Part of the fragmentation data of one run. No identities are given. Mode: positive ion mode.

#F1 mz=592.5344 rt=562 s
n	mass	Intensity
1	311.294	1000
2	589.513	495
3	265.252	297
4	590.516	200
5	312.300	185
6	247.245	112
7	135.117	100
8	149.134	100
9	266.258	92
10	293.283	91
11	589.429	65
12	388.854	61
13	141.128	58
14	312.264	57

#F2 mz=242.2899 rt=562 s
n	mass	Intensity
1	222.123	1000
2	240.124	915
3	158.966	857
4	85.102	800
5	106.946	743
6	228.138	715
7	216.112	686
8	175.957	600
9	97.103	543
10	127.144	486
11	184.892	457

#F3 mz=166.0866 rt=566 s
n	mass	Intensity
1	124.086	1000
2	125.088	177
3	83.061	96
4	148.088	85
5	84.042	80

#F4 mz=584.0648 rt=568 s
n	mass	Intensity
1	135.120	1000
2	584.059	1000
3	235.163	658
4	265.241	633
5	169.083	620
6	284.262	494
7	305.248	494
8	283.264	481
9	161.133	468
10	558.021	456
11	581.330	430
12	140.115	418
13	178.150	405
14	582.374	392

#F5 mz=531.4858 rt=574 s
n	mass	Intensity
1	531.486	1000
2	226.950	147
3	90.977	39
4	362.928	30
5	461.302	19
6	158.964	17
7	529.346	16
8	528.365	16
9	205.864	15
10	362.048	15
11	326.905	14
12	419.105	12
13	224.124	11
14	498.397	11

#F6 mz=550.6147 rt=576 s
n	mass	Intensity
1	298.350	1000
2	548.502	347
3	299.350	237
4	216.928	116
5	346.253	113
6	296.335	110
7	325.221	105
8	123.108	102
9	90.959	91
10	215.983	89
11	335.219	83
12	530.553	83
13	547.379	83
14	548.602	81

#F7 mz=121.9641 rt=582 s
n	mass	Intensity
1	121.964	1000
2	103.950	167

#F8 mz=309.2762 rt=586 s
n	mass	Intensity
1	221.109	1000
2	174.133	968
3	233.111	968
4	263.243	935
5	136.123	903
6	213.178	903
7	175.111	871
8	191.995	871
9	253.105	806
10	123.070	774
11	245.146	774
12	267.151	774
13	307.216	742
14	100.112	677

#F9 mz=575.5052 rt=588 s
n	mass	Intensity
1	575.504	1000
2	573.363	226
3	336.920	136
4	195.968	126
5	573.448	112
6	190.024	97
7	244.947	97
8	527.342	78
9	531.029	78
10	226.955	73
11	275.923	73
12	573.496	70
13	80.950	66
14	223.060	63

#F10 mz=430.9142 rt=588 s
n	mass	Intensity
1	226.950	1000
2	90.977	329
3	158.964	204
4	429.327	188
5	294.933	144
6	429.289	110
7	428.332	108
8	351.751	102
9	95.085	99
10	365.134	77
11	231.133	72
12	203.096	69
13	245.223	64
14	293.902	64

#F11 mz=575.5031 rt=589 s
n	mass	Intensity
1	575.501	1000
2	573.354	60
3	573.470	58
4	200.946	53
5	345.286	41
6	573.503	41
7	226.949	38
8	379.954	36
9	572.309	35
10	573.609	35
11	369.907	34
12	270.872	33
13	169.031	31
14	573.248	31

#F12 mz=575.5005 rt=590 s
n	mass	Intensity
1	575.500	1000
2	333.274	89
3	573.349	86
4	91.980	37
5	200.950	34
6	270.959	33
7	336.931	32
8	301.140	31
9	444.063	30
10	227.826	29
11	573.486	29
12	369.682	28
13	573.306	27
14	391.905	27

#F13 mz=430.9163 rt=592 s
n	mass	Intensity
1	226.951	1000
2	158.964	427
3	429.281	276
4	90.977	272
5	362.929	170
6	428.303	161
7	80.947	115
8	83.089	108
9	227.946	108
10	165.090	84
11	295.889	84
12	140.972	74
13	80.061	71
14	176.976	71

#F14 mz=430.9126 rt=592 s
n	mass	Intensity
1	226.951	1000
2	158.964	355
3	429.280	282
4	90.977	257
5	121.106	92
6	294.930	82
7	175.118	80
8	295.078	80
9	429.201	80
10	200.106	75
11	214.247	75
12	226.917	75
13	429.372	75
14	428.303	73

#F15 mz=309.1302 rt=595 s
n	mass	Intensity
1	309.131	1000
2	307.151	256
3	90.975	102
4	226.948	78
5	270.275	76
6	80.944	73
7	97.099	65
8	262.990	65
9	124.006	62
10	172.981	59
11	266.129	59
12	227.106	51
13	170.029	49
14	240.964	43

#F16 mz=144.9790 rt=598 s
n	mass	Intensity
1	121.966	1000
2	144.982	256
3	131.961	103
4	123.964	60

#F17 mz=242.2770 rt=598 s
n	mass	Intensity
1	107.965	1000
2	85.098	919
3	188.141	837
4	195.975	694
5	87.970	633
6	212.236	531
7	198.082	470
8	127.146	449
9	176.143	449
10	90.976	367
11	200.107	367

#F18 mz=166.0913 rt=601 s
n	mass	Intensity
1	124.087	1000
2	125.087	172
3	83.060	151
4	148.087	109
5	86.059	77
6	141.897	45
7	107.059	40
8	124.062	36

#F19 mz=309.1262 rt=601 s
n	mass	Intensity
1	309.129	1000
2	247.203	83
3	248.994	83
4	307.177	80
5	270.272	78
6	307.118	78
7	304.244	66
8	211.023	61
9	307.151	61
10	226.063	58
11	249.144	55
12	261.124	55
13	158.951	50
14	239.124	50

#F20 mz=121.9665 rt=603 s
n	mass	Intensity
1	121.966	1000
2	107.060	45
3	83.056	43

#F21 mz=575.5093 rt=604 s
n	mass	Intensity
1	575.502	1000
2	333.286	65
3	509.709	64
4	252.881	62
5	242.773	60
6	512.907	57
7	573.352	57
8	336.934	53
9	573.419	50
10	165.149	46
11	439.232	46
12	573.202	42
13	441.866	41
14	317.875	39

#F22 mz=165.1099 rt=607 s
n	mass	Intensity
1	124.087	1000
2	165.114	660
3	148.087	289
4	125.085	144
5	107.061	119
6	149.079	112
7	147.069	93
8	119.978	83
9	125.056	74
10	121.970	67

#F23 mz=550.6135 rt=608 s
n	mass	Intensity
1	298.351	1000
2	299.351	816
3	547.566	342
4	547.376	309
5	484.099	303
6	441.367	257
7	548.502	237
8	454.701	217
9	436.944	211
10	158.967	197
11	107.966	184
12	535.354	184
13	264.961	178
14	459.226	171

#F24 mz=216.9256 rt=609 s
n	mass	Intensity
1	80.948	1000
2	90.976	602
3	161.104	231
4	135.927	185
5	215.142	148

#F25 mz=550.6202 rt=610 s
n	mass	Intensity
1	550.628	1000
2	298.346	65
3	184.894	15
4	547.350	13
5	547.477	13
6	548.625	12
7	548.545	11
8	226.950	11
9	355.147	11
10	245.032	10
11	490.855	10
12	492.977	10
13	405.152	10
14	351.867	10

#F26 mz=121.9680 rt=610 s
n	mass	Intensity
1	121.965	1000
2	80.936	82

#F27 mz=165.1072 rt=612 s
n	mass	Intensity
1	124.086	1000
2	125.080	225
3	131.072	59
4	105.033	56
5	119.975	56
6	80.948	51

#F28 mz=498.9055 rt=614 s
n	mass	Intensity
1	226.950	1000
2	158.964	328
3	90.975	230
4	294.935	154
5	496.323	111
6	362.925	104
7	228.950	102
8	237.987	87
9	215.040	85
10	87.044	80
11	496.264	76
12	497.193	76
13	496.831	74
14	101.070	72

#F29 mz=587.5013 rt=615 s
n	mass	Intensity
1	587.500	1000
2	585.481	225
3	368.953	216
4	158.969	195
5	195.971	166
6	286.986	133
7	284.992	107
8	584.358	104
9	540.128	95
10	585.857	89
11	91.977	86
12	87.971	83
13	295.150	83
14	501.250	83

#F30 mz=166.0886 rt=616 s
n	mass	Intensity
1	124.087	1000
2	148.094	223
3	125.073	100
4	149.087	79
5	149.126	61
6	149.109	44
7	84.044	41
8	124.061	41
9	126.115	39
10	120.072	34
11	120.976	34
12	84.963	30

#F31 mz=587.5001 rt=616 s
n	mass	Intensity
1	587.502	1000
2	216.924	157
3	90.976	154
4	352.887	151
5	585.529	114
6	337.288	111
7	585.493	105
8	554.354	102
9	583.911	99
10	584.881	99
11	277.211	86
12	217.102	80
13	515.994	80
14	561.529	80

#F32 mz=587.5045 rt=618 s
n	mass	Intensity
1	587.503	1000
2	216.923	67
3	226.952	61
4	235.961	44
5	501.265	30
6	584.399	29
7	353.812	27
8	309.140	24
9	218.088	24
10	585.532	24
11	457.038	23
12	307.157	22
13	285.967	21
14	101.071	19

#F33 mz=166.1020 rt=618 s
n	mass	Intensity
1	124.087	1000
2	125.074	207
3	148.085	130
4	107.064	63
5	138.100	63
6	84.032	51
7	122.098	47
8	147.094	47
9	121.063	45
10	98.071	43
11	84.044	35
12	126.015	32

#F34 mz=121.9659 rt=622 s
n	mass	Intensity
1	121.967	1000
2	98.948	135
3	96.066	74

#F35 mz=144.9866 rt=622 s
n	mass	Intensity
1	121.966	1000
2	131.961	109
3	123.964	51

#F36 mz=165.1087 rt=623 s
n	mass	Intensity
1	124.087	1000
2	125.086	126
3	84.046	78
4	120.079	66
5	138.101	66
6	83.058	56
7	148.083	53
8	122.100	45

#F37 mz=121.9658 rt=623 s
n	mass	Intensity
1	121.966	1000
2	122.098	73
3	122.069	50

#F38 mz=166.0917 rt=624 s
n	mass	Intensity
1	124.086	1000
2	125.074	116
3	150.069	101
4	100.052	55
5	126.082	44
6	149.072	44
7	83.055	41
8	124.050	41

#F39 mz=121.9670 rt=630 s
n	mass	Intensity
1	121.966	1000
2	82.067	103

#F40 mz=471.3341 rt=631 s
n	mass	Intensity
1	471.334	1000
2	469.241	126
3	126.975	114
4	233.032	97
5	184.978	94
6	253.111	91
7	343.221	86
8	469.199	86
9	263.123	83
10	384.162	83
11	147.021	80
12	169.033	80
13	211.077	80
14	343.134	80

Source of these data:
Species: Homo sapiens
MS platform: impact
Preparation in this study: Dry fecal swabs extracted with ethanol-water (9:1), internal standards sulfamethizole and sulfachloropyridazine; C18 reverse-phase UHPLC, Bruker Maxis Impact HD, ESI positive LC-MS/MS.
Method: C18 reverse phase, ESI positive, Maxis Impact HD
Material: feces
Time: day 18
Extract: ethanol-water (9:1)
Clinical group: healthy
Data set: Malawi Legume Study
Tags: Stool, metabolomics
MassIVE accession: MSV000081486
